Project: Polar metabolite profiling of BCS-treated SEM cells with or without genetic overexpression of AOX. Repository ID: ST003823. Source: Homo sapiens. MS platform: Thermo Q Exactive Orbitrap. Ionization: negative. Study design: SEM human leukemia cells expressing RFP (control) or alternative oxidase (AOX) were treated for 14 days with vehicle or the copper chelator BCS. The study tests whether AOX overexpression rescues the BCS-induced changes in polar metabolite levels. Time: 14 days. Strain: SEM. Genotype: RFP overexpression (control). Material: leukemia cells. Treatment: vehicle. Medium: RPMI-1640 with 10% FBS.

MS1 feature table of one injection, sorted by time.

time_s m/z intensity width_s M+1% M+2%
1083 832.745 2.7e5 12 - -
1083 527.330 1.5e5 13 70 -
1083 699.776 1.4e5 13 - -
1083 220.919 1.3e5 13 - -
1083 489.853 1.1e5 20 - -
1083 241.217 9.2e4 7 - -
1083 115.002 7.7e4 7 - -
1084 481.888 5.6e4 7 - -
1084 368.384 1.3e6 20 - -
1084 767.418 9.1e5 12 - -
1084 402.872 9.0e5 25 18 -
1084 864.724 8.6e5 22 - -
1084 860.053 7.9e5 16 - -
1084 845.230 4.3e5 22 - -
1084 789.743 3.5e5 13 - -
1084 343.897 3.1e5 22 - -
1084 580.313 2.5e5 15 - -
1084 966.017 2.4e5 6 - -
1084 165.973 2.1e5 20 - -
1084 628.831 2.1e5 19 - -
1084 230.947 2.0e5 8 - -
1084 218.968 1.9e5 13 - -
1084 315.402 1.8e5 5 - -
1084 697.109 1.7e5 6 - -
1084 237.932 1.6e5 25 - -
1084 971.694 1.3e5 16 - -
1084 354.860 1.3e5 20 - -
1084 449.861 1.2e5 19 - -
1084 205.966 1.1e5 7 - -
1084 667.286 1.0e5 10 - -
1084 225.969 9.5e4 13 - -
1084 401.082 9.2e4 15 - -
1084 918.712 8.8e4 9 - -
1085 269.958 6.2e5 28 - -
1085 288.887 1.6e5 16 - -
1086 336.901 9.5e5 26 - -
1086 789.408 7.5e5 18 - -
1086 190.944 4.4e5 31 - -
1086 560.819 3.9e5 21 - -
1086 309.951 3.9e5 26 - -
